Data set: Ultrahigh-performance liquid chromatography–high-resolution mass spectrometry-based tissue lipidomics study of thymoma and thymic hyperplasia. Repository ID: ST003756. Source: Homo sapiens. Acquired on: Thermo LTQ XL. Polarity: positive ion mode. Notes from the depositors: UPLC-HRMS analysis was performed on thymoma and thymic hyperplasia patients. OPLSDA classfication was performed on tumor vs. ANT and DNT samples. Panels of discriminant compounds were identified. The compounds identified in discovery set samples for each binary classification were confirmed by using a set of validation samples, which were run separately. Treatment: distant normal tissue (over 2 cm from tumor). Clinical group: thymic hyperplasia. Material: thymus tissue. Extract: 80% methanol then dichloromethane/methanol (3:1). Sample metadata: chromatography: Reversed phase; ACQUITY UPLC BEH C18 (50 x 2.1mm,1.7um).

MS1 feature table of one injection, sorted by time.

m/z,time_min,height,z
198.280,1.20,2.0e4,-
863.796,1.20,1.6e4,2
458.305,1.20,1.5e4,-
917.785,1.20,1.4e4,1
364.342,1.20,1.4e4,-
912.799,1.20,1.3e4,1
408.308,1.20,1.3e4,1
564.531,1.20,1.3e4,-
582.522,1.20,1.2e4,2
352.394,1.20,1.2e4,-
1005.685,1.20,8.5e3,-
350.254,1.20,8.4e3,-
228.196,1.21,4.5e4,-
625.533,1.21,3.7e4,1
433.284,1.21,3.3e4,1
688.369,1.21,2.8e4,1
198.275,1.21,2.1e4,-
134.045,1.21,2.1e4,-
913.752,1.21,1.7e4,1
200.146,1.21,1.5e4,-
645.461,1.21,1.3e4,-
567.419,1.21,1.2e4,-
1198.024,1.21,1.1e4,1
161.107,1.21,8.4e3,-
470.373,1.21,7.9e3,-
140.890,1.21,7.8e3,-
727.601,1.23,5.8e4,1
565.403,1.23,4.2e4,1
244.191,1.23,3.1e4,-
1147.988,1.23,1.6e4,1
340.394,1.23,1.2e4,-
472.356,1.23,1.1e4,-
282.257,1.23,9.4e3,-
496.355,1.23,9.1e3,-
429.395,1.23,9.1e3,-
282.260,1.23,9.1e3,-
563.487,1.23,9.0e3,-
282.304,1.23,8.9e3,-
282.301,1.23,8.7e3,-
282.255,1.23,8.6e3,-
563.613,1.23,8.5e3,-
563.621,1.23,8.4e3,-
563.574,1.24,2.2e4,-
308.295,1.24,1.8e4,-
344.252,1.24,9.6e3,-
338.333,1.24,9.2e3,-
282.288,1.26,3.0e4,-
296.295,1.26,2.5e4,1
412.378,1.26,2.1e4,-
384.337,1.26,1.5e4,-
589.565,1.26,1.4e4,1
384.361,1.26,9.8e3,-
282.297,1.26,8.2e3,-
546.436,1.27,1.7e4,1
443.351,1.27,1.1e4,-
508.375,1.29,1.5e4,1
333.290,1.29,7.8e3,-
461.362,1.31,1.3e4,1
356.279,1.32,9.1e3,-
334.311,1.34,4.2e4,1
408.383,1.36,2.4e4,1
467.456,1.36,1.6e4,1
510.390,1.36,1.1e4,1
791.561,1.36,9.0e3,2
316.309,1.37,2.9e4,2
747.532,1.37,1.7e4,2
446.375,1.37,9.2e3,-
769.546,1.37,9.0e3,2
475.332,1.37,7.8e3,-
286.253,1.39,9.9e3,-
454.388,1.39,9.5e3,-
703.507,1.41,3.5e4,2
725.519,1.41,2.3e4,2
426.357,1.41,1.1e4,-
198.278,1.41,1.0e4,-
456.404,1.41,7.9e3,-
681.495,1.44,3.0e4,2
716.400,1.44,1.2e4,1
265.008,1.44,8.9e3,-
744.430,1.46,1.0e4,1
659.481,1.47,4.3e4,2
162.113,1.47,1.4e4,-
328.321,1.49,1.2e4,-
170.066,1.51,4.8e4,-
637.468,1.51,4.0e4,2
436.341,1.51,1.7e4,-
324.326,1.51,1.6e4,1
615.455,1.53,2.8e4,2
790.558,1.53,1.3e4,-
425.304,1.54,1.2e4,1
441.336,1.56,1.9e4,-
593.442,1.56,1.6e4,2
423.325,1.56,1.1e4,1
401.342,1.58,8.2e4,1
344.262,1.58,3.6e4,-
447.325,1.58,1.8e4,1
512.394,1.58,1.4e4,-
358.277,1.58,1.1e4,-
621.630,1.58,1.1e4,1
473.315,1.58,9.1e3,-
